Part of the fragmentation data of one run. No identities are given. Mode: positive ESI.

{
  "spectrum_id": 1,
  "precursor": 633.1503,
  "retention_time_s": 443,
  "Mz": [633.1527, 473.9917, 431.1037, 431.0725, 427.7767, 388.6734, 373.0935, 372.0898, 371.0999, 358.0634, 357.0682, 301.0592, 300.0929, 298.0611, 297.0794, 288.0222, 287.0240, 268.9910, 268.9660, 268.0703, 233.7807, 227.0369, 225.0435, 210.9446, 184.8889, 172.0328, 162.0678, 82.9379],
  "RelativeIntensity": [100, 2, 2, 2, 2, 2, 7, 2, 3, 3, 3, 5, 2, 2, 2, 2, 2, 4, 2, 2, 2, 4, 3, 2, 2, 2, 2, 2]
}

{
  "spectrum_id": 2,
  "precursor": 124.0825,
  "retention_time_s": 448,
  "Mz": [124.0833, 116.9595, 115.9595, 107.0713],
  "RelativeIntensity": [100, 6, 6, 6]
}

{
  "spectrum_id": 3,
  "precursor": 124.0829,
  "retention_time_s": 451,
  "Mz": [124.0818, 112.0160, 107.0502, 101.9453],
  "RelativeIntensity": [100, 6, 9, 8]
}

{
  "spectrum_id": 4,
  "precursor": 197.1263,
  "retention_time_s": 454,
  "Mz": [197.1271, 154.0658, 152.9769, 142.1342, 141.1364, 113.0549, 98.0520, 97.0954],
  "RelativeIntensity": [100, 5, 6, 7, 6, 7, 6, 6]
}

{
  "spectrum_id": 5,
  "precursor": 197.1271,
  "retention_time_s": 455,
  "Mz": [197.1260, 179.0840, 178.1007, 169.1259, 169.0966, 164.0653, 141.1337, 100.0638, 85.0946],
  "RelativeIntensity": [100, 6, 3, 3, 6, 12, 7, 8, 9]
}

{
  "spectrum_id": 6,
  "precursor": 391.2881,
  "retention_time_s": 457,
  "Mz": [389.2473, 383.7708, 374.2902, 371.2595, 349.1936, 342.1291, 334.2952, 332.0506, 305.1827, 281.1848, 261.8947, 223.0610, 215.0985, 185.9573, 176.9944, 169.0005, 150.0255, 149.0209, 142.9928, 122.0246, 121.0220],
  "RelativeIntensity": [10, 5, 5, 12, 6, 8, 11, 6, 6, 8, 12, 6, 8, 10, 10, 7, 27, 100, 6, 9, 6]
}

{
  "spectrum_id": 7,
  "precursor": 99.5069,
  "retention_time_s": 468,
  "Mz": [97.0733, 97.0041, 96.0040, 86.9982],
  "RelativeIntensity": [11, 100, 15, 8]
}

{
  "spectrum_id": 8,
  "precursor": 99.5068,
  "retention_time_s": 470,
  "Mz": [98.0023, 97.0026, 88.9938, 87.9986, 79.9915, 78.9887],
  "RelativeIntensity": [72, 100, 21, 54, 27, 19]
}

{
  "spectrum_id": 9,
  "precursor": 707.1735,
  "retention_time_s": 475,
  "Mz": [707.1712, 705.4852, 609.4599, 555.9540, 447.1102, 432.0866, 431.0909, 430.0817, 373.1053, 372.1028, 371.0936, 369.8002, 357.0717, 355.0658, 332.9829, 307.1653, 301.0620, 299.0679, 298.0719, 284.0574, 281.8165, 281.0501, 226.0446, 225.0580, 225.0340, 223.0651, 206.8792, 91.0508],
  "RelativeIntensity": [100, 2, 2, 2, 2, 2, 3, 3, 6, 7, 3, 2, 3, 4, 2, 2, 5, 2, 3, 2, 2, 2, 6, 5, 2, 3, 2, 2]
}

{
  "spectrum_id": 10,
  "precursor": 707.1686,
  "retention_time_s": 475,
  "Mz": [707.1686, 494.9719, 448.1230, 447.1134, 432.0951, 431.0928, 430.0929, 376.0628, 374.1003, 373.1034, 372.0975, 371.0983, 365.7511, 359.0876, 357.1092, 357.0691, 355.0715, 303.0259, 301.0590, 299.0681, 284.8173, 266.9991, 228.0239, 225.0448, 223.0610, 212.1406, 181.9046, 167.0489],
  "RelativeIntensity": [100, 1, 1, 3, 2, 1, 2, 1, 2, 3, 1, 2, 1, 1, 1, 2, 3, 1, 1, 5, 2, 2, 1, 4, 2, 1, 1, 1]
}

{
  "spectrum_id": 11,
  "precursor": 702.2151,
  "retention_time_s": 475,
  "Mz": [447.1078, 445.1236, 430.0880, 429.0956, 402.7412, 373.0931, 372.1015, 371.1054, 361.0330, 359.0328, 355.0674, 301.0624, 300.0620, 299.0611, 285.0049, 284.8097, 283.0309, 281.0474, 239.0918, 227.0397, 225.0438, 224.0697, 223.0589, 221.0873, 207.0334, 169.0392, 168.0559, 167.0566],
  "RelativeIntensity": [10, 29, 14, 27, 11, 35, 32, 49, 11, 12, 48, 19, 25, 81, 31, 18, 29, 14, 11, 18, 100, 15, 55, 9, 19, 10, 11, 24]
}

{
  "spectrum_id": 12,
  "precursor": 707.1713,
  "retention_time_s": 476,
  "Mz": [707.1697, 524.8916, 523.6979, 447.1198, 445.1328, 431.0933, 430.0952, 400.8797, 374.1024, 373.0921, 372.1045, 371.1038, 362.0324, 360.0427, 357.0676, 356.0648, 355.0720, 304.0143, 300.0677, 299.0622, 297.0861, 228.0240, 225.0576, 225.0360, 224.0997, 224.0586, 208.9121, 80.9445],
  "RelativeIntensity": [100, 1, 1, 4, 1, 2, 2, 1, 2, 5, 4, 1, 1, 2, 4, 2, 4, 2, 2, 8, 1, 2, 1, 2, 2, 2, 2, 1]
}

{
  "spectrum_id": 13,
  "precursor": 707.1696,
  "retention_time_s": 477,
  "Mz": [707.1678, 703.6130, 694.1766, 644.1033, 609.1034, 565.0284, 546.9821, 544.0664, 443.1211, 411.0415, 373.0984, 372.0959, 369.7993, 357.0638, 355.0695, 351.8191, 344.7760, 301.0701, 297.0821, 284.8134, 257.2441, 224.0693, 190.9401, 178.1174, 168.9706, 167.0641, 166.9721, 80.9404],
  "RelativeIntensity": [100, 8, 7, 7, 8, 11, 7, 6, 8, 9, 7, 9, 7, 6, 6, 6, 6, 6, 8, 8, 6, 6, 8, 7, 7, 9, 6, 6]
}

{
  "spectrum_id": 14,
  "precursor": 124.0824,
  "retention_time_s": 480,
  "Mz": [124.0817, 88.0389],
  "RelativeIntensity": [100, 10]
}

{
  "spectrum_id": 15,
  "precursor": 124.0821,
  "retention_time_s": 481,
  "Mz": [124.0817, 115.9454, 83.0503],
  "RelativeIntensity": [100, 3, 8]
}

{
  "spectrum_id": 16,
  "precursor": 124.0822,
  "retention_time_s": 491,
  "Mz": [124.0834, 107.0739, 106.0697, 90.9504],
  "RelativeIntensity": [100, 6, 11, 8]
}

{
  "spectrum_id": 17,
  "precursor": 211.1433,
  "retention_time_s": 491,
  "Mz": [211.1407, 183.1478, 169.1324, 155.1447, 152.0699, 86.0853],
  "RelativeIntensity": [100, 8, 5, 6, 10, 9]
}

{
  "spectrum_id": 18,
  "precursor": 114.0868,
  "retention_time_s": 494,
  "Mz": [114.0853, 112.0068, 111.0094, 108.0043, 99.0003, 92.9384],
  "RelativeIntensity": [100, 5, 11, 20, 11, 7]
}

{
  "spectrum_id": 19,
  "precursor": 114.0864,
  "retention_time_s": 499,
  "Mz": [114.0863, 109.0039, 108.0080, 99.9998, 99.0007, 90.9963, 89.9929, 81.9872, 79.0473, 74.9283],
  "RelativeIntensity": [100, 5, 12, 8, 5, 10, 11, 5, 5, 3]
}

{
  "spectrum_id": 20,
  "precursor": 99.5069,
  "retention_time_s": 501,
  "Mz": [97.9985, 97.0041, 87.9978, 86.9987, 83.9905],
  "RelativeIntensity": [22, 100, 24, 7, 9]
}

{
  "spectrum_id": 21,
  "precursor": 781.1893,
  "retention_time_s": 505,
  "Mz": [781.1903, 521.1388, 503.1037, 448.1114, 447.1286, 446.1229, 445.1227, 430.0889, 429.0895, 374.0942, 373.1028, 372.1025, 371.1015, 360.0339, 357.0646, 356.0708, 355.0687, 301.0584, 300.0723, 299.0598, 298.0760, 297.0819, 285.0137, 227.0402, 225.0418, 224.0615, 223.0647, 149.0424],
  "RelativeIntensity": [100, 2, 2, 2, 3, 5, 2, 4, 2, 4, 8, 5, 7, 3, 3, 5, 5, 4, 5, 9, 2, 3, 5, 3, 5, 4, 7, 3]
}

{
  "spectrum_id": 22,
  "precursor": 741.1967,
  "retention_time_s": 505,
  "Mz": [505.1016, 503.1205, 503.0357, 430.0941, 429.0879, 417.0282, 416.0434, 415.0342, 361.0248, 360.0289, 359.0296, 355.0700, 344.9881, 313.1172, 301.0646, 300.0678, 299.0619, 285.0195, 281.0518, 268.9836, 267.0011, 240.0967, 239.0945, 225.0412, 209.0108, 167.0532, 149.0424, 91.0532],
  "RelativeIntensity": [12, 17, 7, 13, 37, 8, 11, 23, 11, 20, 57, 31, 14, 17, 9, 34, 100, 8, 13, 9, 18, 10, 33, 40, 7, 52, 34, 9]
}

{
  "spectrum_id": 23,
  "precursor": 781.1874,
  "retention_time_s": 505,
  "Mz": [781.1866, 505.1030, 447.1080, 446.1571, 445.1266, 430.0953, 429.0837, 374.1004, 373.1028, 372.1041, 371.1045, 361.0186, 359.0782, 359.0270, 358.0612, 357.0633, 356.0731, 355.0751, 301.0545, 300.0652, 299.0622, 287.0030, 285.0179, 268.9818, 226.0421, 225.0438, 223.0631, 167.0497],
  "RelativeIntensity": [100, 2, 2, 2, 3, 2, 2, 3, 9, 6, 5, 3, 2, 2, 2, 5, 6, 8, 3, 6, 11, 4, 3, 2, 6, 7, 4, 2]
}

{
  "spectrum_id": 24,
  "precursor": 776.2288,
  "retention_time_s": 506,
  "Mz": [447.1181, 446.1307, 445.1244, 431.1089, 430.0759, 429.0679, 372.0997, 371.1017, 360.0239, 359.0265, 356.0658, 355.0762, 343.9875, 301.0530, 300.0672, 299.0624, 285.0040, 281.0508, 267.0101, 239.0969, 239.0511, 227.0195, 225.0715, 225.0415, 224.0645, 223.0626, 200.9826, 167.0524],
  "RelativeIntensity": [26, 26, 39, 18, 15, 17, 33, 100, 17, 27, 22, 73, 16, 16, 37, 100, 32, 32, 16, 18, 15, 23, 19, 84, 19, 90, 19, 32]
}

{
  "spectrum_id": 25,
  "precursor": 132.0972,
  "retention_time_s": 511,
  "Mz": [132.1001, 121.9634, 121.0199, 109.0134, 108.8825, 107.0072, 106.0117, 97.0043, 87.9989, 86.0900],
  "RelativeIntensity": [39, 25, 21, 23, 11, 21, 57, 80, 24, 100]
}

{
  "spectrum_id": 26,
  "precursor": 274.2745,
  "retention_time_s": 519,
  "Mz": [274.2773, 256.2628, 209.1807, 148.0850, 80.9441],
  "RelativeIntensity": [100, 10, 10, 8, 5]
}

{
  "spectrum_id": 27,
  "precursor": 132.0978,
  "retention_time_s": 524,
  "Mz": [132.0956, 121.9626, 120.0184, 115.9725, 115.9593, 111.0091, 108.0017, 98.0000, 97.0470, 97.0051, 86.0849],
  "RelativeIntensity": [35, 27, 87, 55, 32, 26, 58, 45, 40, 37, 100]
}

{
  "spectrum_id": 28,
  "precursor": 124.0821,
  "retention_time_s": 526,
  "Mz": [124.0826, 115.9573, 108.0369, 106.0718, 102.9524],
  "RelativeIntensity": [100, 5, 3, 12, 8]
}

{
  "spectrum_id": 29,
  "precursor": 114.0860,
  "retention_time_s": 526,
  "Mz": [114.0857, 109.0036, 108.0055, 99.9999, 98.9985],
  "RelativeIntensity": [100, 6, 19, 5, 10]
}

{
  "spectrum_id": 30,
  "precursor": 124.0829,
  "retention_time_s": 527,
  "Mz": [124.0826, 122.0018, 115.9559, 106.0652, 83.0557],
  "RelativeIntensity": [100, 3, 4, 2, 5]
}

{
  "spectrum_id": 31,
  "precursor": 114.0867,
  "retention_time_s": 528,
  "Mz": [114.0879, 109.0074, 108.0149, 99.0056, 89.9931, 79.0494, 74.9352],
  "RelativeIntensity": [100, 7, 7, 13, 10, 4, 5]
}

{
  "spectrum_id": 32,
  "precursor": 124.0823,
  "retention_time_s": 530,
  "Mz": [124.0817, 84.0532, 83.0551],
  "RelativeIntensity": [100, 6, 16]
}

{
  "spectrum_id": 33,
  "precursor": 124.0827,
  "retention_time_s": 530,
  "Mz": [124.0831, 106.0701, 83.0527],
  "RelativeIntensity": [100, 9, 4]
}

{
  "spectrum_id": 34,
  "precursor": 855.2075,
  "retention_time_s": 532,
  "Mz": [855.2053, 505.1126, 504.1093, 447.1151, 446.1186, 445.1150, 430.0907, 429.0919, 374.0963, 373.1003, 372.1025, 371.1015, 360.0240, 357.0714, 356.0695, 355.0698, 301.0635, 300.0599, 299.0623, 298.0861, 297.0793, 286.0001, 285.0106, 283.0329, 239.0988, 226.0402, 225.0441, 223.0616],
  "RelativeIntensity": [100, 4, 3, 6, 5, 7, 6, 4, 5, 10, 16, 21, 5, 7, 7, 15, 9, 7, 18, 4, 5, 5, 11, 4, 4, 5, 14, 9]
}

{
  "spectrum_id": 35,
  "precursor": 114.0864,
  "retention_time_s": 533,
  "Mz": [114.0863, 93.9498],
  "RelativeIntensity": [100, 5]
}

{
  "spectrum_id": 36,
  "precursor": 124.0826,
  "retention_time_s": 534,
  "Mz": [124.0816, 106.0776],
  "RelativeIntensity": [100, 5]
}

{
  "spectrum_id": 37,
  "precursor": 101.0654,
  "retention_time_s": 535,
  "Mz": [101.0652, 98.0001, 79.9892],
  "RelativeIntensity": [100, 7, 5]
}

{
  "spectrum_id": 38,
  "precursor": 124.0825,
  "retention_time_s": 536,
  "Mz": [124.0838, 106.0696, 83.0547, 79.0437],
  "RelativeIntensity": [100, 6, 8, 2]
}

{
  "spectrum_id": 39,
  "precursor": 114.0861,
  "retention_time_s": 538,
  "Mz": [114.0858, 110.5093, 101.5066, 100.9388],
  "RelativeIntensity": [100, 8, 11, 11]
}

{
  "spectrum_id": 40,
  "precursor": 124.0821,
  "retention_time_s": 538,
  "Mz": [124.0826, 97.0704, 83.0560, 80.0417],
  "RelativeIntensity": [100, 3, 6, 4]
}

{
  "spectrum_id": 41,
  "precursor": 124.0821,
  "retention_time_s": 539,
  "Mz": [124.0823, 83.0511],
  "RelativeIntensity": [100, 5]
}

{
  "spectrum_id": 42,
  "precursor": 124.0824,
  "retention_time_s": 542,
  "Mz": [124.0826, 84.0491],
  "RelativeIntensity": [100, 9]
}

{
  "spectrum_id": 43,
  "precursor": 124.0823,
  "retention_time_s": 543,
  "Mz": [124.0825, 112.0298, 105.0634, 83.0476],
  "RelativeIntensity": [100, 3, 3, 4]
}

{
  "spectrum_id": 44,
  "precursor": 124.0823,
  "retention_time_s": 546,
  "Mz": [124.0818, 121.0620, 107.0556, 84.0391, 83.0568],
  "RelativeIntensity": [100, 6, 3, 6, 8]
}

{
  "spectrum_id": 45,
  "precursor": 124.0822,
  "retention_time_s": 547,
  "Mz": [124.0829, 83.0532],
  "RelativeIntensity": [100, 14]
}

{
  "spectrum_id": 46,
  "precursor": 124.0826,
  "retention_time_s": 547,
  "Mz": [124.0825, 107.0530, 106.0679, 104.0495, 83.0501],
  "RelativeIntensity": [100, 3, 10, 3, 5]
}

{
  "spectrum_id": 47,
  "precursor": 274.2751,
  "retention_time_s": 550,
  "Mz": [274.2760, 257.2742, 256.2662, 255.2585, 245.1991, 110.0264, 103.0680],
  "RelativeIntensity": [100, 5, 9, 5, 4, 6, 8]
}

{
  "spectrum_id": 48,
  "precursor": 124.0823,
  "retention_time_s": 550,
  "Mz": [124.0816, 84.0410, 80.0513],
  "RelativeIntensity": [100, 3, 2]
}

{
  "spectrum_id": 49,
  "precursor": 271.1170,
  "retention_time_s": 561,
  "Mz": [271.1132, 269.2474, 268.8295, 255.1624, 254.2381, 227.2604, 225.1098, 215.1212, 187.0990, 186.2183, 179.0863, 169.1040, 158.1739, 147.0016, 123.1102, 119.0808, 104.0557],
  "RelativeIntensity": [100, 13, 7, 11, 7, 9, 9, 6, 7, 8, 9, 9, 9, 10, 7, 9, 15]
}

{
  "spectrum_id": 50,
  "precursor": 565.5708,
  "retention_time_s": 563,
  "Mz": [565.5709, 563.4678, 563.3702, 547.4552, 535.3423, 417.2834, 403.2541, 402.2006, 328.3405, 327.3383, 311.3144, 310.3076, 309.3235, 301.3079, 300.3435, 300.3178, 299.3057, 284.2970, 283.2831, 282.2808, 281.2927, 279.8830, 255.0005, 200.8963, 190.9023, 179.0412, 137.0547, 93.0620],
  "RelativeIntensity": [100, 3, 3, 3, 4, 4, 3, 4, 15, 58, 28, 85, 29, 4, 5, 6, 67, 4, 27, 76, 18, 3, 5, 3, 4, 3, 4, 3]
}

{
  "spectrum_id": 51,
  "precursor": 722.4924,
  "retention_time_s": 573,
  "Mz": [719.4951, 703.4232, 686.4390, 686.0074, 685.4364, 665.4657, 664.5392, 664.4577, 663.4558, 661.8602, 608.3939, 607.3969, 551.3253, 497.2825, 496.2735, 495.2680, 495.1779, 494.1994, 441.1855, 440.2042, 439.2049, 384.1394, 383.1431, 363.1725, 327.0823, 251.0404, 171.1249, 147.1133],
  "RelativeIntensity": [2, 2, 23, 1, 100, 3, 2, 17, 41, 2, 6, 10, 6, 2, 15, 38, 1, 2, 1, 7, 22, 6, 10, 3, 13, 4, 2, 2]
}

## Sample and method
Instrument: maXis
Sample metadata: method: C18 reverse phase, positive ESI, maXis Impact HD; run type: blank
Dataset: HMP cultures full set
Accession: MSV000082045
